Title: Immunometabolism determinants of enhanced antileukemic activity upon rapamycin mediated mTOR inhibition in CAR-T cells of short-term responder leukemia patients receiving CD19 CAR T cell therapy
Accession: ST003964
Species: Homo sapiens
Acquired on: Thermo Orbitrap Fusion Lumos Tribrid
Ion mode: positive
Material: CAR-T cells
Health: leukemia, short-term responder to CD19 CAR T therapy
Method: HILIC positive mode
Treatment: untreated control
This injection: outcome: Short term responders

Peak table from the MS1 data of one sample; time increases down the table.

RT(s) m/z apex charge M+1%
60 391.2844 6.2e5 - -
60 628.1947 6.2e5 - -
60 445.1200 4.8e5 1 46
60 322.0778 4.5e5 - -
60 72.8161 4.3e5 - -
60 629.1957 4.3e5 1 59
60 555.1751 3.9e5 - -
60 159.3255 3.3e5 - -
60 337.0237 3.0e5 - -
60 71.0344 2.5e5 - -
60 159.3292 2.2e5 - -
60 462.1468 2.0e5 - -
61 70.9242 7.2e5 - -
61 554.1757 5.6e5 - -
61 248.0589 4.8e5 - -
61 452.3946 1.6e5 - -
62 223.0638 6.5e5 - -
62 263.1278 6.2e5 - -
62 297.0826 5.3e5 - -
62 589.3268 3.9e5 - -
62 429.0890 3.4e5 - -
63 297.2427 1.1e6 - -
63 537.5353 1.0e6 1 36
63 118.0650 8.4e5 - -
63 565.5665 8.0e5 - -
63 283.2269 7.3e5 - -
63 163.0754 6.4e5 - -
63 265.2162 6.3e5 - -
63 457.3034 5.5e5 - -
63 149.0233 5.4e5 - -
63 547.2689 5.0e5 - -
63 311.2583 4.8e5 - -
63 331.1456 4.6e5 - -
63 530.4418 3.8e5 - -
63 333.2453 3.8e5 - -
63 383.3305 3.8e5 - -
63 266.9251 3.6e5 - -
63 466.4101 2.5e5 - -
63 391.3413 2.5e5 - -
63 690.4570 1.4e6 1 50
63 269.2111 1.3e6 - -
63 267.1720 1.1e6 - -
63 339.2893 1.1e6 - -
63 299.1620 1.1e6 - -
63 653.3003 9.9e5 - -
63 670.3267 9.3e5 1 27
63 674.4620 7.6e5 1 63
63 385.3465 7.5e5 - -
63 564.2952 7.1e5 - -
63 413.1959 6.9e5 - -
63 251.2006 6.8e5 - -
63 741.3999 6.3e5 1 49
63 98.9842 6.3e5 - -
63 279.2320 6.0e5 - -
63 267.1229 4.9e5 - -
63 323.1854 4.2e5 - -
63 255.1957 3.9e5 - -
63 305.2478 3.6e5 - -
63 621.2740 3.5e5 - -
63 286.2379 3.4e5 - -
63 285.2215 3.4e5 - -
63 314.2689 2.9e5 - -
63 75.9274 2.3e5 - -
63 300.2534 2.3e5 - -
64 229.0039 1.4e6 - -
64 628.6022 9.2e5 1 57
64 646.6130 8.0e5 1 52
64 115.0754 5.8e5 - -
64 627.2845 5.6e5 - -
64 602.5868 4.8e5 - -
64 620.5975 4.8e5 - -
64 449.1489 4.2e5 - -
64 395.2429 3.1e5 - -
64 139.0753 2.2e5 - -
64 125.0903 1.7e5 - -
64 540.5342 1.5e6 1 41
64 259.1693 1.1e6 - -
64 398.3416 1.0e6 - -
64 211.1693 8.6e5 - -
64 175.1482 7.9e5 - -
64 548.5401 7.2e5 - -
64 237.1850 7.2e5 - -
64 149.1325 7.1e5 - -
64 121.1012 6.9e5 - -
64 123.1168 6.7e5 - -
64 254.2115 6.6e5 - -
64 245.1748 6.1e5 - -
64 340.3574 6.1e5 - -
64 393.0863 6.1e5 - -
64 319.2296 5.7e5 - -
64 444.3800 5.7e5 - -
64 147.1168 5.4e5 - -
64 427.2357 5.2e5 - -
64 421.1176 4.6e5 - -
64 211.9929 4.2e5 - -
64 93.0699 4.1e5 - -
64 405.1591 3.9e5 - -
64 690.3078 3.9e5 - -
64 622.6116 3.6e5 - -
64 135.1168 3.5e5 - -
64 106.0862 3.2e5 - -
64 729.3882 3.1e5 - -
64 330.1468 2.9e5 - -
64 156.1383 2.9e5 - -
64 366.3730 2.9e5 - -
64 341.2322 2.5e5 - -
64 223.1694 2.2e5 - -
64 109.0646 2.2e5 - -
64 290.2692 2.1e5 - -
64 262.2531 2.0e5 - -
64 165.1274 1.9e5 - -
65 133.1012 1.1e6 - -
65 181.1588 1.1e6 - -
65 439.3394 1.1e6 - -
65 227.1643 1.0e6 - -
65 518.4930 9.7e5 1 36
65 107.0855 9.3e5 - -
65 149.0961 8.8e5 - -
65 284.2949 8.4e5 - -
65 193.1587 7.9e5 - -
65 543.3427 7.1e5 - -
65 80.0494 6.3e5 - -
65 536.5037 5.6e5 - -
65 123.0998 5.5e5 - -
65 170.1540 5.1e5 - -
65 199.1932 4.6e5 - -
65 510.4877 4.6e5 - -
65 128.1070 4.5e5 - -
65 111.0804 4.5e5 - -
65 114.0913 4.5e5 - -
65 256.2272 4.5e5 - -
65 336.3111 4.4e5 - -
65 189.1122 4.1e5 - -
65 272.2222 4.1e5 - -
65 566.5498 4.1e5 - -
65 408.3684 4.0e5 - -
65 542.3899 3.9e5 - -
65 282.2792 3.7e5 - -
65 153.0910 3.3e5 - -
65 87.0441 3.3e5 - -
65 125.0961 2.4e5 - -
65 169.0858 2.3e5 - -
65 181.1223 2.3e5 - -
65 102.0913 2.0e5 - -
65 161.1326 1.8e5 - -
65 109.1012 1.2e6 - -
65 492.4774 1.1e6 1 31
65 337.2011 9.7e5 - -
65 484.3479 7.5e5 - -
65 394.3526 6.7e5 1 23
65 509.2799 6.6e5 1 36
65 333.3000 5.1e5 - -
65 350.3266 5.1e5 - -
65 356.2780 4.5e5 - -
65 158.1539 4.4e5 - -
65 137.1324 3.9e5 - -
65 387.3469 3.9e5 - -
65 83.0855 2.8e5 - -
65 145.1012 2.2e5 - -
65 212.2008 2.0e5 - -
65 402.2043 1.9e5 - -
65 151.1117 1.5e5 - -
66 426.3062 9.8e5 1 21
66 285.2789 9.5e5 - -
66 256.2636 9.0e5 - -
66 368.3158 6.8e5 - -
66 380.3367 6.7e5 - -
66 291.2533 5.8e5 - -
66 363.3104 4.6e5 - -
66 308.2796 4.4e5 - -
66 97.1012 4.0e5 - -
66 192.1383 3.9e5 - -
66 167.1066 2.3e5 - -
66 137.0961 2.0e5 - -
67 335.2793 8.6e5 - -
67 385.1773 8.5e5 - -
67 438.3790 8.2e5 - -
67 159.0804 7.9e5 - -
67 411.3474 6.1e5 - -
67 247.0939 5.1e5 - -
67 156.1131 5.0e5 - -
67 335.2947 5.0e5 - -
67 106.0651 4.6e5 - -
67 368.2639 4.4e5 - -
67 400.3057 3.2e5 - -
67 471.3680 3.0e5 - -
67 571.2219 2.5e5 - -
67 422.3112 1.4e6 - -
67 383.3155 1.3e6 - -
67 352.3063 8.0e5 - -
67 611.1570 5.6e5 - -
67 452.3944 5.4e5 - -
67 229.1437 4.6e5 - -
67 242.2116 4.6e5 - -
67 401.3268 3.7e5 - -
67 101.0597 3.3e5 - -
67 337.2375 3.2e5 - -
67 350.3054 2.9e5 - -
67 139.1117 1.5e5 - -
68 424.3633 1.1e6 1 23
